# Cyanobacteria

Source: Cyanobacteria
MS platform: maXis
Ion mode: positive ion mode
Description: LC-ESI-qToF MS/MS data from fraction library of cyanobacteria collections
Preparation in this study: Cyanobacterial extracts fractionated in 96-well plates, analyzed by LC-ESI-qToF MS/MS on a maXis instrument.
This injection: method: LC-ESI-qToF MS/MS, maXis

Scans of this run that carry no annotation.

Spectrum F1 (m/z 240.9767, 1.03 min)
162.975 / 100
180.988 / 31
164.967 / 11
134.928 / 7
128.966 / 7
144.989 / 6
163.988 / 6
139.955 / 6
197.949 / 6
181.923 / 6
199.004 / 6
177.908 / 5
213.995 / 5
143.960 / 5
191.961 / 5
200.874 / 5
104.927 / 5
105.957 / 5
196.959 / 5
166.978 / 5
193.979 / 5
195.111 / 5
210.923 / 5
188.953 / 5
159.970 / 5
194.967 / 5
232.957 / 4
182.981 / 4

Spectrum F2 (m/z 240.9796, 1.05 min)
162.974 / 100
180.984 / 46
163.980 / 12
238.973 / 9
192.082 / 7
142.973 / 6
210.137 / 6
210.989 / 6
178.964 / 6
158.963 / 6
163.114 / 6
197.974 / 6
198.916 / 6
155.033 / 5
116.970 / 5
211.970 / 5
124.037 / 5
226.044 / 5
114.964 / 5
167.936 / 5
168.966 / 5
144.991 / 5
170.013 / 5
235.974 / 5
142.930 / 4
123.117 / 4
193.976 / 4
198.952 / 4
134.957 / 4
146.994 / 4
198.993 / 4
201.973 / 4
141.957 / 4
179.953 / 4
197.051 / 4
223.207 / 4

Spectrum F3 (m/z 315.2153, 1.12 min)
162.974 / 100
240.988 / 71
313.213 / 61
178.947 / 58
257.183 / 40
239.078 / 32
313.137 / 32
273.138 / 32
165.129 / 30
257.968 / 30
272.037 / 30
313.262 / 30
271.942 / 29
295.226 / 28
175.976 / 27
201.979 / 27
210.039 / 26
235.140 / 26
237.070 / 26
254.944 / 26
214.925 / 25
191.041 / 24
215.187 / 24
239.143 / 24
184.959 / 24
216.995 / 24
257.946 / 24
210.002 / 23
251.041 / 23
255.122 / 23
256.959 / 23
237.938 / 21
240.243 / 21
254.991 / 21
255.879 / 21
296.880 / 21

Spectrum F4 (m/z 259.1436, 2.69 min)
219.100 / 100
257.101 / 44
183.100 / 34
220.108 / 33
233.085 / 28
113.037 / 28
203.083 / 27
134.958 / 27
140.146 / 27
180.113 / 26
216.067 / 26
227.098 / 25
107.087 / 23
179.964 / 23
257.246 / 23
176.058 / 23
243.086 / 23
140.111 / 22
152.076 / 22
160.916 / 22
214.015 / 22
179.070 / 22
178.942 / 21
196.027 / 21
137.098 / 20
239.118 / 20
188.090 / 19
146.120 / 19
240.149 / 19
185.032 / 18
211.102 / 18
130.071 / 18
141.007 / 18
173.973 / 18
211.079 / 18
183.061 / 17

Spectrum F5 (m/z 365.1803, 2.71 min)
363.180 / 100
296.146 / 55
150.078 / 52
363.129 / 50
347.201 / 50
136.058 / 44
308.980 / 44
145.104 / 43
350.268 / 42
288.126 / 42
344.972 / 40
179.148 / 39
288.028 / 39
313.184 / 39
136.062 / 38
350.135 / 37
251.874 / 34
302.167 / 34
345.983 / 33
279.114 / 33
195.133 / 32
196.007 / 32
234.076 / 32
271.070 / 32
276.156 / 32
283.171 / 32
286.092 / 32
300.102 / 32
331.150 / 32
227.023 / 31
101.942 / 31
154.087 / 30
158.076 / 30
197.006 / 30
299.981 / 30
133.073 / 29

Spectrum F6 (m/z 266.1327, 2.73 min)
249.139 / 100
235.122 / 93
220.096 / 50
248.139 / 38
151.081 / 33
208.096 / 33
189.221 / 32
221.066 / 29
134.110 / 29
133.066 / 28
186.116 / 28
173.137 / 27
196.105 / 27
175.976 / 26
209.080 / 26
257.131 / 26
159.055 / 25
241.110 / 25
187.037 / 25
198.058 / 25
205.077 / 25
223.121 / 25
231.102 / 25
237.039 / 25
204.111 / 24
107.089 / 24
160.979 / 24
159.083 / 23
167.063 / 23
181.087 / 23
207.088 / 23
210.998 / 23
223.026 / 23
134.067 / 23
137.095 / 23
161.080 / 23

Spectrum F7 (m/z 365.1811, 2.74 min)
363.176 / 100
296.145 / 54
347.188 / 34
267.152 / 33
150.076 / 31
318.160 / 30
348.181 / 27
258.105 / 27
353.914 / 25
201.052 / 25
297.134 / 25
249.124 / 24
289.146 / 23
136.063 / 23
168.103 / 22
227.176 / 22
113.064 / 21
113.083 / 21
305.148 / 21
245.063 / 21
192.979 / 20
223.088 / 20
348.147 / 20
125.063 / 20
149.133 / 20
107.050 / 19
162.092 / 19
179.102 / 19
286.103 / 19
359.234 / 19
203.100 / 19
283.248 / 19
153.066 / 18
145.078 / 18
179.065 / 18
182.076 / 18

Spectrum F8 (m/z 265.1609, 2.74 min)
235.121 / 100
248.143 / 32
194.100 / 30
221.112 / 30
181.088 / 22
195.106 / 22
182.091 / 21
165.049 / 21
236.129 / 20
187.076 / 20
220.096 / 19
211.095 / 18
186.091 / 15
155.109 / 14
120.997 / 14
170.023 / 14
199.031 / 13
120.090 / 13
197.112 / 13
209.104 / 13
184.045 / 12
207.096 / 12
221.092 / 12
95.086 / 12
217.048 / 12
151.076 / 12
174.091 / 12
190.093 / 12
201.128 / 12
135.110 / 12
233.151 / 12
140.111 / 11
239.050 / 11
229.200 / 11
244.111 / 11
136.060 / 11

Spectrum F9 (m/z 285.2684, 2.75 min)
283.079 / 100
266.148 / 36
163.046 / 32
197.096 / 31
235.064 / 27
260.908 / 27
278.057 / 27
184.052 / 26
245.082 / 26
152.081 / 25
193.057 / 25
211.064 / 25
174.098 / 25
267.077 / 25
114.949 / 24
151.069 / 24
187.114 / 24
267.143 / 24
135.045 / 24
191.123 / 24
238.156 / 24
266.050 / 24
282.298 / 24
109.100 / 23
168.070 / 23
208.083 / 23
266.119 / 23
214.140 / 23
225.019 / 23
233.185 / 23
249.180 / 23
283.235 / 23
152.110 / 23
209.114 / 23
136.060 / 22
147.055 / 22

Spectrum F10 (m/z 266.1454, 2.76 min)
235.121 / 100
229.121 / 74
248.142 / 64
179.110 / 51
195.104 / 49
264.134 / 42
182.092 / 42
193.086 / 42
220.134 / 38
161.095 / 37
181.089 / 37
236.124 / 36
264.163 / 33
194.106 / 32
220.106 / 29
187.054 / 28
249.154 / 27
93.077 / 27
127.074 / 27
139.114 / 27
161.062 / 26
109.101 / 26
197.054 / 26
114.131 / 25
142.101 / 25
167.050 / 25
223.907 / 25
103.872 / 25
164.011 / 25
223.228 / 25
205.961 / 24
224.103 / 24
229.088 / 24
250.154 / 24
107.048 / 24
184.072 / 24

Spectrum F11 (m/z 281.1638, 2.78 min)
263.166 / 100
279.166 / 56
185.124 / 55
119.085 / 50
125.057 / 47
238.144 / 42
279.194 / 40
209.040 / 39
279.118 / 39
204.102 / 36
258.004 / 35
117.074 / 30
236.170 / 30
125.074 / 30
189.110 / 29
217.128 / 29
256.124 / 29
235.137 / 29
250.140 / 29
225.008 / 28
167.070 / 28
247.236 / 28
239.010 / 27
124.053 / 27
205.093 / 27
240.078 / 27
254.321 / 27
95.084 / 26
120.967 / 26
157.114 / 26
177.095 / 25
180.049 / 25
181.098 / 25
219.176 / 25
242.091 / 25
160.003 / 24

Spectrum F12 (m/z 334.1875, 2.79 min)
236.126 / 100
237.130 / 52
197.110 / 27
255.118 / 25
178.945 / 23
109.064 / 22
315.196 / 20
145.101 / 19
173.097 / 19
332.115 / 19
253.107 / 16
131.083 / 16
159.051 / 16
190.980 / 16
227.957 / 16
162.054 / 16
332.325 / 16
242.003 / 15
127.039 / 15
146.043 / 15
167.073 / 15
207.059 / 15
265.144 / 15
271.145 / 15
318.193 / 15
100.109 / 15
300.154 / 15
332.181 / 14
159.120 / 14
227.105 / 14
229.119 / 14
240.141 / 14
253.193 / 14
191.082 / 14
239.109 / 14
257.979 / 14

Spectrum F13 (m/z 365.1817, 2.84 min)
363.179 / 100
349.198 / 8
177.089 / 6
266.142 / 6
196.104 / 5
239.138 / 5
321.168 / 5
362.192 / 5
349.137 / 4
145.104 / 4
263.119 / 4
362.163 / 4

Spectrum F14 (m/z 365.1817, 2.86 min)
363.178 / 100
347.190 / 5
173.099 / 4
253.082 / 4

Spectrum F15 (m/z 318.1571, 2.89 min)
272.126 / 100
158.114 / 95
240.991 / 68
140.111 / 66
212.075 / 66
308.916 / 66
173.050 / 62
207.027 / 62
164.968 / 61
230.125 / 61
132.097 / 58
152.105 / 58
260.111 / 58
101.954 / 57
111.044 / 57
183.055 / 57
215.108 / 57
154.082 / 55
240.144 / 55
137.021 / 54
139.072 / 54
224.100 / 54
162.981 / 53
211.064 / 53
229.064 / 53
289.144 / 53
161.125 / 52
187.144 / 52
262.111 / 52
160.131 / 51
165.088 / 51
167.083 / 51
237.112 / 51
253.132 / 51
283.141 / 51
301.213 / 51

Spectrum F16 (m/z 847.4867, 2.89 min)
134.098 / 100
114.126 / 85
426.332 / 84
158.119 / 81
210.147 / 78
598.332 / 63
597.330 / 62
436.250 / 61
271.195 / 47
470.209 / 45
363.177 / 44
381.279 / 43
383.293 / 43
449.253 / 40
454.267 / 40
519.281 / 39
240.135 / 38
291.174 / 38
527.280 / 38
249.125 / 38
368.218 / 36
195.081 / 35
257.184 / 35
434.134 / 35
640.424 / 35
450.229 / 35
185.140 / 34
423.188 / 34
505.908 / 34
172.137 / 33
251.151 / 33
281.162 / 33
214.167 / 32
521.235 / 32
455.188 / 32
198.147 / 31

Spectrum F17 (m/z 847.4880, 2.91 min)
114.126 / 100
597.325 / 99
158.117 / 79
381.271 / 73
436.244 / 57
478.295 / 55
291.172 / 49
598.330 / 38
479.294 / 37
437.255 / 34
210.145 / 33
134.096 / 32
292.179 / 32
407.203 / 32
339.228 / 31
115.131 / 31
435.231 / 31
154.089 / 29
168.138 / 29
523.348 / 29
159.122 / 29
182.158 / 28
243.202 / 28
470.326 / 27
231.113 / 26
539.355 / 25
540.343 / 24
641.379 / 24
433.220 / 23
845.544 / 23
310.131 / 23
427.176 / 22
467.223 / 22
477.186 / 22
301.182 / 22
615.335 / 22

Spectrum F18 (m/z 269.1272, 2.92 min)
267.120 / 100
133.098 / 62
137.060 / 59
207.142 / 59
253.123 / 43
258.995 / 43
216.079 / 40
152.030 / 38
194.128 / 38
202.123 / 38
209.086 / 37
215.179 / 35
120.971 / 34
152.073 / 34
233.158 / 34
168.961 / 33
185.138 / 33
226.083 / 33
189.094 / 32
217.092 / 32
230.104 / 32
186.051 / 32
235.119 / 32
109.104 / 31
137.093 / 31
171.115 / 31
221.083 / 31
233.136 / 31
251.132 / 31
267.208 / 31
97.078 / 31
195.072 / 31
209.114 / 31
225.117 / 31
230.947 / 31
123.044 / 30

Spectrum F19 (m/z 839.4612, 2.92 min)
451.233 / 100
469.101 / 86
410.221 / 79
363.179 / 77
475.228 / 76
431.181 / 68
613.304 / 68
473.231 / 65
318.191 / 63
466.226 / 62
602.768 / 62
835.495 / 62
250.165 / 61
305.171 / 61
306.148 / 61
408.158 / 61
393.235 / 60
454.234 / 60
516.254 / 60
180.073 / 59
822.491 / 59
207.050 / 58
403.196 / 58
494.275 / 57
595.324 / 56
636.407 / 56
366.210 / 55
334.199 / 54
391.127 / 53
593.729 / 53
140.111 / 52
379.218 / 52
509.238 / 52
672.284 / 52
757.349 / 52
238.070 / 51

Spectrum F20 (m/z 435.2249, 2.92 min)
433.218 / 100
433.271 / 55
150.094 / 47
432.208 / 46
355.137 / 42
346.223 / 40
303.119 / 37
158.112 / 35
367.208 / 34
199.112 / 31
253.167 / 30
218.125 / 29
173.095 / 28
178.065 / 28
225.105 / 28
239.010 / 27
293.192 / 27
109.065 / 27
161.017 / 27
209.114 / 27
323.682 / 27
204.103 / 26
419.252 / 26
157.923 / 26
168.107 / 26
179.073 / 26
353.173 / 25
419.987 / 25
188.107 / 25
189.186 / 25
395.116 / 25
215.146 / 24
269.155 / 24
366.228 / 24
100.109 / 24
175.101 / 24

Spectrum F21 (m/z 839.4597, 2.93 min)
470.215 / 100
510.236 / 65
836.555 / 54
500.279 / 52
599.323 / 52
469.230 / 50
423.205 / 48
393.230 / 47
127.041 / 44
365.192 / 44
500.248 / 44
407.197 / 42
373.200 / 41
488.271 / 41
499.256 / 41
492.238 / 40
287.171 / 39
395.235 / 39
399.189 / 39
406.190 / 39
493.143 / 39
512.254 / 39
356.220 / 38
391.678 / 38
393.267 / 37
541.227 / 37
232.911 / 36
335.139 / 36
391.221 / 36
155.104 / 36
212.086 / 36
293.126 / 36
350.109 / 36
376.213 / 36
417.226 / 36
442.095 / 36

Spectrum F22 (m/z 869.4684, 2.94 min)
808.444 / 100
766.401 / 95
767.401 / 58
809.451 / 57
841.432 / 33
810.448 / 31
867.524 / 21
811.457 / 15
466.281 / 14
509.241 / 14
453.249 / 13
313.153 / 13
596.297 / 12
365.195 / 12
405.276 / 12
307.159 / 11
496.194 / 10
341.089 / 10
339.100 / 10
357.223 / 10
361.159 / 10
451.252 / 10
712.328 / 10
768.411 / 10
307.194 / 10
314.139 / 10
299.210 / 9
391.690 / 9
432.259 / 9
566.267 / 9
781.410 / 9
266.118 / 9
842.437 / 9
432.225 / 9
479.250 / 9
567.282 / 9

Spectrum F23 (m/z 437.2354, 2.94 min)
435.243 / 100
114.128 / 29
131.088 / 27
434.247 / 24
435.166 / 24
343.224 / 23
393.220 / 20
134.095 / 18
158.115 / 18
312.216 / 17
356.727 / 17
293.136 / 16
342.167 / 16
355.218 / 16
235.158 / 14
136.079 / 14
182.157 / 14
281.112 / 14
371.714 / 14
386.240 / 14
317.084 / 14
357.733 / 14
421.265 / 14
250.127 / 14
254.131 / 14
179.036 / 13
243.173 / 13
253.087 / 13
341.203 / 13
235.178 / 13
294.211 / 13
361.195 / 13
132.044 / 13
193.126 / 13
223.091 / 13
332.219 / 13

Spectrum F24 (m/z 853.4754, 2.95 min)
509.233 / 100
849.524 / 77
437.248 / 63
752.387 / 50
510.242 / 45
435.230 / 42
407.210 / 40
850.530 / 40
479.222 / 38
467.219 / 37
595.307 / 35
409.224 / 35
496.228 / 33
851.516 / 32
465.684 / 30
528.730 / 29
824.489 / 28
511.146 / 27
274.218 / 26
464.247 / 26
478.779 / 26
499.165 / 26
529.265 / 26
366.205 / 25
530.293 / 25
388.141 / 25
495.260 / 25
835.496 / 25
255.182 / 24
379.191 / 24
389.255 / 24
400.240 / 24
848.518 / 24
194.081 / 23
381.271 / 23
409.095 / 23

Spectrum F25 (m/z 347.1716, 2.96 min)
345.165 / 100
250.142 / 68
285.152 / 57
283.101 / 47
285.121 / 27
331.164 / 27
332.154 / 25
315.015 / 25
257.129 / 23
313.180 / 22
313.025 / 21
153.079 / 20
331.192 / 20
153.111 / 20
157.107 / 19
345.125 / 19
201.093 / 18
55.043 / 18
293.205 / 18
345.214 / 18
302.234 / 17
329.179 / 17
187.146 / 17
151.039 / 17
309.199 / 17
215.047 / 16
231.144 / 16
247.158 / 16
219.105 / 16
95.090 / 16
257.172 / 15
150.098 / 15
247.099 / 15
255.128 / 15
297.161 / 15
329.128 / 15

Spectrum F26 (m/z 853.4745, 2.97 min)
849.517 / 100
509.237 / 75
407.209 / 41
595.310 / 37
510.238 / 32
850.540 / 32
436.225 / 31
448.256 / 29
823.489 / 29
752.380 / 28
435.271 / 25
446.194 / 25
851.547 / 24
481.300 / 23
341.240 / 22
835.486 / 22
454.220 / 21
320.228 / 20
400.188 / 20
279.157 / 20
313.150 / 20
390.155 / 20
525.094 / 20
446.260 / 20
532.236 / 20
305.136 / 19
321.169 / 19
389.191 / 19
595.374 / 19
485.172 / 18
391.209 / 18
399.173 / 18
710.666 / 18
311.092 / 18
322.033 / 18
364.117 / 18

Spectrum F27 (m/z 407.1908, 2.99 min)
405.189 / 100
318.147 / 81
303.123 / 69
374.271 / 53
257.111 / 44
289.106 / 42
130.088 / 36
134.096 / 33
100.113 / 32
161.130 / 31
189.087 / 29
316.128 / 29
167.108 / 29
301.146 / 28
203.139 / 28
363.184 / 28
125.094 / 27
319.152 / 26
304.124 / 26
133.100 / 24
335.722 / 24
229.104 / 23
404.268 / 23
329.186 / 23
152.125 / 22
197.105 / 22
306.143 / 22
336.718 / 22
345.199 / 22
293.202 / 21
170.125 / 20
202.984 / 20
217.174 / 20
333.164 / 20
370.154 / 20
115.058 / 19

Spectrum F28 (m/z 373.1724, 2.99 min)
227.124 / 100
242.151 / 79
183.114 / 77
291.156 / 69
371.133 / 59
209.057 / 57
159.075 / 53
139.114 / 51
366.190 / 51
151.110 / 50
269.797 / 50
341.662 / 50
156.045 / 49
339.129 / 49
212.002 / 48
238.082 / 48
181.107 / 47
197.113 / 47
213.148 / 47
291.205 / 47
157.081 / 47
308.208 / 47
357.163 / 47
125.059 / 46
289.218 / 46
371.177 / 46
131.084 / 45
187.073 / 44
208.128 / 44
233.147 / 44
241.146 / 44
277.195 / 44
302.098 / 43
93.069 / 42
154.055 / 42
213.169 / 42

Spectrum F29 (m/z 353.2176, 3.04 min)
351.215 / 100
351.172 / 67
307.187 / 45
273.184 / 43
335.218 / 41
317.213 / 40
163.079 / 36
283.085 / 36
337.116 / 33
229.130 / 28
269.097 / 26
337.224 / 26
151.071 / 25
141.068 / 25
296.222 / 24
131.084 / 24
109.102 / 23
209.137 / 23
294.223 / 23
308.147 / 22
186.070 / 22
132.069 / 22
145.062 / 22
217.112 / 22
290.109 / 22
129.070 / 21
276.202 / 21
278.984 / 21
159.080 / 21
171.117 / 21
287.165 / 21
143.078 / 20
157.071 / 20
235.106 / 20
237.149 / 20
271.161 / 20

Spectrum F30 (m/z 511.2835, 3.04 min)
114.128 / 100
224.127 / 37
170.120 / 27
249.175 / 20
315.156 / 12
225.102 / 10
147.101 / 10
115.130 / 9
225.128 / 9
509.266 / 8
493.244 / 8
190.084 / 8
442.304 / 7
198.961 / 7
508.254 / 7
147.129 / 7
167.111 / 7
208.079 / 7
283.077 / 7
153.088 / 7
163.074 / 7
127.047 / 7
221.160 / 7
493.297 / 7
261.123 / 7
437.212 / 7
178.131 / 6
196.138 / 6
307.152 / 6
411.304 / 6
436.252 / 6
135.133 / 6
204.148 / 6
116.871 / 6
474.299 / 6
422.241 / 6

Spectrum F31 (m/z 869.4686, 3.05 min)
867.518 / 100
766.396 / 92
808.444 / 90
809.449 / 41
767.401 / 38
393.222 / 25
810.460 / 24
841.446 / 22
460.268 / 15
768.403 / 15
494.257 / 14
509.234 / 14
432.271 / 13
433.275 / 13
496.241 / 11
495.258 / 11
453.262 / 11
654.391 / 11
417.222 / 10
478.275 / 10
500.274 / 9
347.174 / 9
491.226 / 9
300.150 / 9
447.273 / 9
842.445 / 9
781.413 / 8
613.346 / 8
795.431 / 8
394.224 / 8
298.157 / 8
780.411 / 7
173.128 / 7
435.232 / 7
376.166 / 7
521.724 / 7

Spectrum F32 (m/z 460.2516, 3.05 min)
362.195 / 100
346.196 / 88
457.220 / 81
458.191 / 81
287.069 / 79
458.245 / 78
389.240 / 77
157.084 / 74
239.091 / 69
319.145 / 63
398.692 / 61
151.072 / 58
270.172 / 57
162.133 / 55
164.043 / 54
365.219 / 54
382.220 / 54
364.204 / 53
423.223 / 53
443.120 / 53
310.211 / 51
387.255 / 51
237.125 / 50
400.255 / 50
105.070 / 50
134.094 / 50
265.074 / 49
386.218 / 49
153.059 / 48
322.168 / 48
401.063 / 48
193.087 / 47
239.167 / 47
329.168 / 47
343.244 / 47
391.245 / 47

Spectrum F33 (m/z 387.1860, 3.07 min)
163.112 / 100
241.138 / 90
385.170 / 85
347.190 / 84
271.118 / 75
317.211 / 74
348.190 / 71
189.161 / 65
227.128 / 63
289.178 / 62
121.100 / 58
273.182 / 57
385.296 / 54
349.192 / 48
202.092 / 47
223.029 / 47
351.218 / 46
367.202 / 46
315.188 / 45
145.082 / 43
174.112 / 43
193.087 / 43
301.827 / 43
123.942 / 42
138.090 / 42
208.114 / 42
326.200 / 42
147.074 / 41
165.098 / 41
197.132 / 40
305.143 / 40
306.152 / 40
139.036 / 40
217.007 / 40
263.127 / 40
129.056 / 39

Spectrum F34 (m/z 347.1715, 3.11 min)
345.169 / 100
183.117 / 23
263.127 / 20
344.181 / 20
209.083 / 18
139.114 / 16
345.129 / 16
217.089 / 16
301.142 / 15
179.070 / 15
295.144 / 15
226.125 / 14
246.170 / 14
253.177 / 14
273.150 / 14
159.078 / 13
111.082 / 13
161.092 / 13
172.127 / 13
120.089 / 13
290.183 / 13
327.092 / 13
249.103 / 13
152.965 / 12
189.095 / 12
207.070 / 12
325.104 / 12
147.081 / 12
241.156 / 12
131.088 / 12
258.109 / 12
273.849 / 12
283.160 / 12
287.046 / 12
331.181 / 12
143.085 / 12

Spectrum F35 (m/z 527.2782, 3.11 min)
224.128 / 100
176.128 / 17
225.130 / 16
170.118 / 8
171.120 / 5
126.055 / 5
174.152 / 4

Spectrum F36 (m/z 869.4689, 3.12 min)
867.520 / 100
509.239 / 12
766.397 / 11
808.442 / 9
549.357 / 7
809.440 / 5
458.252 / 5
837.521 / 4
347.189 / 4
158.115 / 4
525.219 / 4

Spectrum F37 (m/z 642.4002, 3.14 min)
326.244 / 100
327.244 / 37
213.159 / 15
185.166 / 11
347.185 / 10
348.185 / 5
439.331 / 5

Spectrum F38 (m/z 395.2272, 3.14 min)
393.222 / 100
159.118 / 12
392.182 / 11
301.197 / 10
315.155 / 10
357.210 / 8
241.123 / 8
267.172 / 8
295.172 / 8
298.205 / 8
121.102 / 8
150.034 / 8
339.157 / 8
167.117 / 7
263.123 / 7
366.872 / 7
152.110 / 7
201.089 / 7
211.140 / 7
247.127 / 7
392.277 / 7
145.063 / 7
183.071 / 7
191.101 / 7
245.157 / 7
331.139 / 7
389.212 / 7
140.045 / 7
171.119 / 7
210.123 / 7
111.055 / 7
122.070 / 7
152.086 / 7
215.100 / 7
230.086 / 7
271.125 / 7

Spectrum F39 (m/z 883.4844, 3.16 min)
780.416 / 100
822.463 / 79
823.467 / 43
781.419 / 35
824.467 / 16
855.460 / 11
553.263 / 8
794.429 / 7
782.417 / 7
509.237 / 6
856.464 / 5
419.289 / 5

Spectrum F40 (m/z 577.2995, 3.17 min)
359.169 / 100
417.209 / 98
373.181 / 90
227.125 / 73
285.168 / 72
442.254 / 46
241.139 / 40
315.140 / 38
271.150 / 36
374.197 / 34
461.235 / 34
575.311 / 33
183.103 / 29
400.259 / 25
498.252 / 24
371.258 / 24
395.246 / 23
457.825 / 23
149.104 / 21
403.199 / 21
217.099 / 20
352.224 / 20
463.244 / 20
304.146 / 20
195.106 / 19
303.178 / 19
326.175 / 19
141.052 / 19
306.229 / 19
407.138 / 19
375.253 / 19
442.772 / 19
157.106 / 18
298.911 / 18
489.346 / 18
146.125 / 17
